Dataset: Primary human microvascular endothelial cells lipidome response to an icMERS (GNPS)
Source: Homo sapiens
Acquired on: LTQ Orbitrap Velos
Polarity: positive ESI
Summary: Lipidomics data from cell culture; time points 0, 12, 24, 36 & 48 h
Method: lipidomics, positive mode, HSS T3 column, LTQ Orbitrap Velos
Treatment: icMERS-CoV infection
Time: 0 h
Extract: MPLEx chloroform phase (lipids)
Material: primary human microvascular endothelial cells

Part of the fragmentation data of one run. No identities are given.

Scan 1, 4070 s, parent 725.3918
data = {
    339.919: 22,
    351.347: 100,
    362.348: 14,
    364.348: 31,
    365.329: 25,
    453.436: 14,
    669.650: 30,
    706.707: 43,
    707.688: 93,
    708.516: 76
}

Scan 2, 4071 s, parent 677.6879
data = {
    95.085: 62,
    97.100: 45,
    109.100: 58,
    111.116: 61,
    123.116: 78,
    135.117: 39,
    206.250: 39,
    376.227: 34,
    659.695: 100,
    660.698: 56
}

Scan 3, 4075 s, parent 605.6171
data = {
    177.173: 5,
    265.298: 9,
    267.315: 6,
    547.628: 59,
    555.643: 28,
    569.617: 19,
    573.644: 20,
    586.710: 6,
    587.640: 100,
    588.622: 12
}

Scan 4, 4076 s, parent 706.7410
data = {
    184.019: 35,
    594.558: 5,
    646.766: 5,
    648.735: 13,
    661.684: 8,
    670.712: 6,
    671.567: 6,
    688.751: 100,
    689.680: 60,
    706.741: 80
}

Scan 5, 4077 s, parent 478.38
data = {
    123.152: 7,
    165.065: 5,
    168.179: 5,
    415.417: 16,
    433.428: 100,
    434.494: 5,
    443.306: 5,
    460.359: 99,
    461.421: 29,
    473.278: 4
}

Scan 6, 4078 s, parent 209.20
data = {
    139.165: 8,
    149.023: 100,
    167.051: 53,
    168.076: 3,
    173.152: 2,
    189.945: 4,
    191.073: 96
}

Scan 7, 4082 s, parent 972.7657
data = {
    355.256: 15,
    383.217: 23,
    437.330: 15,
    439.387: 44,
    467.379: 100,
    483.353: 26,
    609.506: 26,
    796.675: 17,
    814.651: 20,
    938.624: 15
}

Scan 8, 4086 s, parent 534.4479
data = {
    264.280: 41,
    265.295: 40,
    266.321: 74,
    308.384: 82,
    476.510: 14,
    506.610: 30,
    516.535: 100,
    517.471: 42
}

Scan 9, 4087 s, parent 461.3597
data = {
    99.138: 44,
    141.089: 86,
    149.025: 10,
    155.135: 59,
    288.334: 13,
    289.173: 100,
    303.140: 92,
    307.218: 39,
    321.180: 33,
    443.457: 21
}

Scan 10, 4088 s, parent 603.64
data = {
    247.265: 3,
    265.268: 16,
    321.336: 4,
    519.590: 5,
    529.591: 4,
    545.607: 6,
    561.652: 4,
    585.625: 34,
    586.627: 3,
    603.646: 100
}

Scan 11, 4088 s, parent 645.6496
data = {
    95.085: 34,
    97.100: 30,
    109.101: 48,
    111.116: 24,
    123.116: 46,
    137.132: 34,
    151.147: 22,
    165.163: 14,
    183.137: 11,
    645.641: 100
}

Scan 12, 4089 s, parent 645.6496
data = {
    421.504: 8,
    435.423: 9,
    463.470: 10,
    477.478: 10,
    491.470: 9,
    505.515: 10,
    519.533: 10,
    561.590: 10,
    609.654: 11,
    627.667: 100
}

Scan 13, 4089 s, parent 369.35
data = {
    109.101: 8,
    135.116: 11,
    147.116: 16,
    149.132: 7,
    161.132: 15,
    175.147: 7,
    215.179: 6,
    243.210: 7,
    259.241: 7,
    369.350: 100
}

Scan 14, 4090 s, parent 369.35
data = {
    147.140: 46,
    149.150: 40,
    161.171: 56,
    189.175: 40,
    233.258: 65,
    243.221: 100,
    257.245: 51,
    259.269: 51,
    287.296: 69,
    352.434: 59
}

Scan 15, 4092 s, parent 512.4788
data = {
    300.318: 100,
    494.530: 62,
    495.472: 57
}

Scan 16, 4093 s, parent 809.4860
data = {
    339.980: 14,
    417.427: 50,
    435.425: 100,
    791.557: 6,
    792.434: 18
}

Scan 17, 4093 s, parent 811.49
data = {
    340.098: 13,
    342.120: 11,
    418.514: 23,
    419.515: 47,
    435.471: 90,
    436.507: 53,
    437.497: 100,
    792.914: 5,
    793.866: 15,
    794.524: 48
}

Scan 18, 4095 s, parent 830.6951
data = {
    184.022: 100,
    689.653: 11,
    811.913: 2,
    812.817: 6
}

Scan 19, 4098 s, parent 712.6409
data = {
    439.449: 52,
    467.481: 82,
    468.108: 2,
    495.484: 100,
    523.533: 8
}

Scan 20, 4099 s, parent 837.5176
data = {
    180.007: 7,
    184.073: 100,
    185.077: 7,
    356.245: 8,
    389.754: 8,
    524.578: 7,
    654.611: 12,
    725.560: 74,
    781.624: 36,
    819.752: 14
}

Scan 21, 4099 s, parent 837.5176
data = {
    524.575: 10,
    651.652: 6,
    652.654: 50,
    725.587: 6,
    778.620: 19,
    779.785: 7,
    781.691: 100,
    819.196: 16,
    819.900: 42,
    820.607: 23
}

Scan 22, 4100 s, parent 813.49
data = {
    184.032: 67,
    418.452: 17,
    435.459: 22,
    436.499: 34,
    437.483: 47,
    438.438: 23,
    474.331: 14,
    794.802: 16,
    795.851: 100,
    796.748: 27
}

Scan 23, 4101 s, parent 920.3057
data = {
    147.065: 15,
    149.044: 42,
    184.073: 13,
    207.032: 22,
    221.083: 100,
    225.042: 59,
    239.094: 29,
    281.050: 39,
    295.102: 21,
    299.060: 28
}

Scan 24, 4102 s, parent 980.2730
data = {
    149.044: 68,
    221.083: 91,
    225.042: 53,
    239.094: 27,
    281.050: 100,
    299.060: 70,
    341.016: 96,
    355.069: 91,
    359.027: 68,
    415.035: 46
}

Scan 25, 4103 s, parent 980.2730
data = {
    266.993: 8,
    281.052: 60,
    299.031: 18,
    341.060: 31,
    355.076: 48,
    359.014: 7,
    415.073: 8,
    429.102: 100,
    503.142: 84,
    963.274: 9
}

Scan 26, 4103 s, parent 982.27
data = {
    149.044: 76,
    221.083: 100,
    225.042: 50,
    281.050: 89,
    299.060: 64,
    341.016: 76,
    343.014: 34,
    355.069: 61,
    357.066: 33,
    359.028: 47
}

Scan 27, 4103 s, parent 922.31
data = {
    149.044: 51,
    184.073: 38,
    207.032: 25,
    221.084: 100,
    222.084: 23,
    225.042: 63,
    239.094: 28,
    281.050: 36,
    295.102: 20,
    299.061: 26
}

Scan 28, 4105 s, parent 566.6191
data = {
    267.319: 4,
    282.355: 8,
    298.363: 4,
    300.354: 44,
    370.415: 22,
    524.633: 3,
    536.693: 3,
    547.965: 4,
    548.829: 20,
    549.640: 100
}

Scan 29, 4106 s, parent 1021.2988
data = {
    496.767: 21,
    497.572: 35,
    498.664: 20,
    614.696: 29,
    615.759: 17,
    862.904: 19,
    882.041: 17,
    964.027: 24,
    1004.101: 100,
    1005.095: 68
}

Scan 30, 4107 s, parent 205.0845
data = {
    117.990: 93,
    149.131: 100,
    159.899: 78,
    184.941: 72,
    185.851: 78
}

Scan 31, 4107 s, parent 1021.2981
data = {
    104.122: 21,
    114.155: 21,
    192.237: 23,
    310.311: 36,
    398.208: 22,
    496.542: 89,
    497.545: 100,
    524.573: 95,
    525.576: 100,
    849.106: 24
}

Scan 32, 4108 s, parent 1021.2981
data = {
    408.345: 31,
    496.696: 69,
    497.673: 100,
    524.671: 53,
    525.645: 94,
    613.663: 57,
    614.667: 36,
    961.094: 43,
    1003.099: 93,
    1004.054: 75
}

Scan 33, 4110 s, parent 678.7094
data = {
    660.794: 55,
    661.826: 100,
    662.796: 99
}

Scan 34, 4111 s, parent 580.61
data = {
    282.335: 12,
    284.333: 28,
    285.337: 27,
    300.353: 100,
    313.370: 29,
    342.388: 14,
    519.709: 11,
    548.680: 45,
    562.735: 96,
    563.675: 91
}

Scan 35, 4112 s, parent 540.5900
data = {
    282.314: 2,
    283.318: 3,
    296.330: 2,
    297.333: 3,
    521.583: 6,
    522.587: 2,
    540.596: 100
}

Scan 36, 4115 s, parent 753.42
data = {
    340.071: 2,
    361.402: 5,
    379.391: 12,
    392.317: 2,
    641.574: 9,
    697.599: 100,
    698.215: 3,
    735.788: 4,
    736.468: 5
}

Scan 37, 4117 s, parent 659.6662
data = {
    295.277: 9,
    309.253: 9,
    351.342: 9,
    393.381: 9,
    407.392: 10,
    449.463: 9,
    477.462: 8,
    491.527: 9,
    623.706: 11,
    641.740: 100
}

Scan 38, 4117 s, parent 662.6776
data = {
    95.085: 75,
    97.100: 38,
    107.085: 25,
    109.101: 100,
    111.116: 36,
    121.100: 25,
    123.116: 79,
    137.132: 35,
    396.417: 29,
    644.667: 72
}

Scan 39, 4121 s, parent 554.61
data = {
    296.783: 11,
    297.909: 31,
    301.721: 2,
    535.377: 4,
    536.462: 100
}

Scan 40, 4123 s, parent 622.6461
data = {
    267.241: 86,
    267.908: 3,
    295.273: 5,
    300.344: 13,
    323.362: 100,
    356.412: 21,
    604.698: 13,
    605.671: 4
}

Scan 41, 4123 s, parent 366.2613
data = {
    226.217: 13,
    268.212: 18,
    306.310: 14,
    309.130: 33,
    311.243: 35,
    320.397: 11,
    322.311: 33,
    324.252: 13,
    348.298: 100,
    349.301: 48
}

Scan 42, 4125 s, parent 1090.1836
data = {
    282.315: 3,
    296.330: 10,
    297.333: 4,
    535.600: 2,
    538.590: 98,
    539.593: 96,
    540.596: 7,
    552.606: 100,
    553.609: 100,
    554.612: 8
}

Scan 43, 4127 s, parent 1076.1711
data = {
    296.329: 9,
    297.333: 3,
    524.573: 100,
    525.577: 68,
    526.583: 9,
    552.605: 99,
    553.609: 76,
    554.610: 11
}

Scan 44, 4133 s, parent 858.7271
data = {
    184.048: 100,
    620.545: 3,
    673.693: 3,
    717.751: 38,
    839.936: 2,
    840.926: 8
}

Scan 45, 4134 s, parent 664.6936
data = {
    167.173: 3,
    552.366: 5,
    590.657: 3,
    607.581: 5,
    608.428: 38,
    611.744: 12,
    628.957: 7,
    629.702: 100,
    646.709: 26,
    647.689: 40
}

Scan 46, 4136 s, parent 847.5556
data = {
    184.065: 7,
    321.980: 13,
    473.555: 61,
    491.517: 100,
    662.820: 13,
    828.425: 2,
    829.184: 5,
    830.104: 11,
    830.751: 10
}

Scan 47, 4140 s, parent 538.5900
data = {
    282.338: 32,
    520.706: 100,
    521.670: 50
}

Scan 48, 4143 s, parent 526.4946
data = {
    525.990: 20,
    526.634: 100
}

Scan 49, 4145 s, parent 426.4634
data = {
    339.408: 87,
    340.404: 8,
    356.436: 100
}

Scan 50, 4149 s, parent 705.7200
data = {
    184.061: 19,
    574.764: 4,
    645.722: 5,
    669.777: 11,
    670.770: 6,
    671.713: 4,
    677.703: 4,
    686.923: 6,
    687.784: 100,
    688.760: 18
}

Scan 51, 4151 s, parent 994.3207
data = {
    147.065: 14,
    149.044: 54,
    207.031: 31,
    209.011: 9,
    221.083: 100,
    225.042: 81,
    239.094: 32,
    281.050: 49,
    299.060: 32,
    355.067: 8
}

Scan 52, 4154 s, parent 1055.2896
data = {
    149.044: 72,
    221.083: 100,
    225.042: 55,
    281.050: 81,
    285.009: 36,
    299.061: 52,
    341.017: 52,
    355.069: 95,
    356.069: 45,
    359.027: 44
}

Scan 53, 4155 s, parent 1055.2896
data = {
    149.044: 69,
    221.083: 92,
    225.042: 56,
    239.094: 28,
    281.050: 94,
    299.061: 63,
    341.016: 63,
    355.068: 100,
    356.069: 45,
    359.027: 40
}

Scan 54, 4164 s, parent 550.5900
data = {
    282.256: 17,
    284.353: 16,
    298.318: 16,
    300.328: 100,
    532.590: 96,
    533.503: 28
}

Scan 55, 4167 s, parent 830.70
data = {
    184.060: 100,
    533.455: 3,
    559.566: 7,
    561.579: 3,
    573.654: 3,
    645.661: 5,
    689.711: 11,
    794.884: 3,
    812.877: 21,
    813.871: 14
}

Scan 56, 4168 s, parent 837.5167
data = {
    340.014: 15,
    347.386: 2,
    445.519: 58,
    463.487: 100,
    464.239: 3,
    820.010: 7,
    820.669: 13
}

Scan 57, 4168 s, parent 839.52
data = {
    445.462: 44,
    446.486: 32,
    447.468: 56,
    463.433: 89,
    464.453: 56,
    465.453: 100,
    762.652: 21,
    792.599: 38,
    821.945: 38,
    822.569: 29
}

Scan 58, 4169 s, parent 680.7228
data = {
    604.801: 3,
    605.746: 12,
    620.702: 2,
    624.670: 5,
    627.713: 14,
    644.898: 7,
    645.718: 42,
    661.726: 4,
    662.755: 41,
    663.719: 100
}

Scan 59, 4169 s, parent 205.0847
data = {
    106.269: 99,
    134.476: 70,
    134.497: 79,
    186.491: 70,
    203.411: 76,
    205.083: 100
}

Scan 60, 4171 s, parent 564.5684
data = {
    282.348: 3,
    298.363: 100,
    326.379: 8,
    354.434: 2
}
